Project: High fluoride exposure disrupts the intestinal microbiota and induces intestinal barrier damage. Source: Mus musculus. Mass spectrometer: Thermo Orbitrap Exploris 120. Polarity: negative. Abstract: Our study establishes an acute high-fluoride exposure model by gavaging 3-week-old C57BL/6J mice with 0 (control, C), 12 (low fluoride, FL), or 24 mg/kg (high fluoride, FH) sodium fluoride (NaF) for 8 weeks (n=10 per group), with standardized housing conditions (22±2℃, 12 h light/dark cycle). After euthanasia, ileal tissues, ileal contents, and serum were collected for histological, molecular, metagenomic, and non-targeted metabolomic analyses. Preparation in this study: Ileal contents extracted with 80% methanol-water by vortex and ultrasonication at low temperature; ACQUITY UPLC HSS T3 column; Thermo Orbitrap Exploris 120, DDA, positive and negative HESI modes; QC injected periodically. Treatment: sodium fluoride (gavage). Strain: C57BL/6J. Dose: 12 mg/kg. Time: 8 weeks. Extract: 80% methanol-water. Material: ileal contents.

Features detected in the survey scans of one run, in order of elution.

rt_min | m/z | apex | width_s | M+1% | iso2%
4.11 | 524.2694 | 4.6e5 | 2 | - | -
4.11 | 559.2566 | 4.5e5 | 3 | - | -
4.11 | 364.9959 | 1.9e6 | 6 | - | -
4.11 | 415.1959 | 1.8e6 | 2 | 24 | -
4.11 | 162.8386 | 1.3e6 | 5 | - | -
4.11 | 297.1081 | 9.7e5 | 3 | - | -
4.11 | 379.0956 | 7.4e5 | 3 | - | -
4.12 | 373.1283 | 6.4e5 | 2 | - | -
4.12 | 388.1786 | 5.9e5 | 7 | - | -
4.12 | 350.1059 | 4.0e5 | 3 | - | -
4.12 | 487.2722 | 8.5e5 | 3 | - | -
4.13 | 432.2414 | 8.5e5 | 3 | - | -
4.13 | 391.1778 | 8.5e5 | 8 | - | -
4.13 | 598.2130 | 5.5e5 | 3 | - | -
4.13 | 124.5729 | 4.3e5 | 2 | - | -
4.13 | 357.1554 | 4.0e5 | 2 | - | -
4.13 | 501.2875 | 3.1e6 | 4 | 32 | -
4.13 | 195.8103 | 2.5e6 | 7 | - | -
4.13 | 87.0085 | 1.8e6 | 38 | - | -
4.13 | 519.3065 | 1.7e6 | 2 | 33 | -
4.13 | 160.8416 | 1.2e6 | 8 | - | -
4.13 | 418.2796 | 8.8e5 | 3 | - | -
4.13 | 565.3214 | 6.3e5 | 3 | - | -
4.13 | 561.2731 | 5.7e5 | 3 | - | -
4.13 | 128.0097 | 4.7e5 | 6 | - | -
4.13 | 979.5924 | 4.7e5 | 2 | - | -
4.14 | 393.0637 | 2.7e6 | 5 | 22 | -
4.14 | 491.2842 | 1.8e6 | 5 | - | -
4.14 | 215.0014 | 1.3e6 | 7 | - | -
4.14 | 101.0241 | 9.4e5 | 8 | - | -
4.14 | 260.1080 | 5.8e5 | 4 | - | -
4.14 | 164.8357 | 5.7e5 | 3 | - | -
4.14 | 441.3328 | 5.3e5 | 2 | - | -
4.14 | 426.1608 | 4.3e5 | 3 | - | -
4.14 | 197.8074 | 3.3e6 | 6 | - | -
4.14 | 345.2271 | 9.4e5 | 4 | - | -
4.14 | 612.1927 | 8.6e5 | 10 | - | -
4.14 | 508.3272 | 5.8e5 | 2 | - | -
4.14 | 155.8652 | 5.6e5 | 5 | - | -
4.14 | 490.2259 | 5.2e5 | 3 | - | -
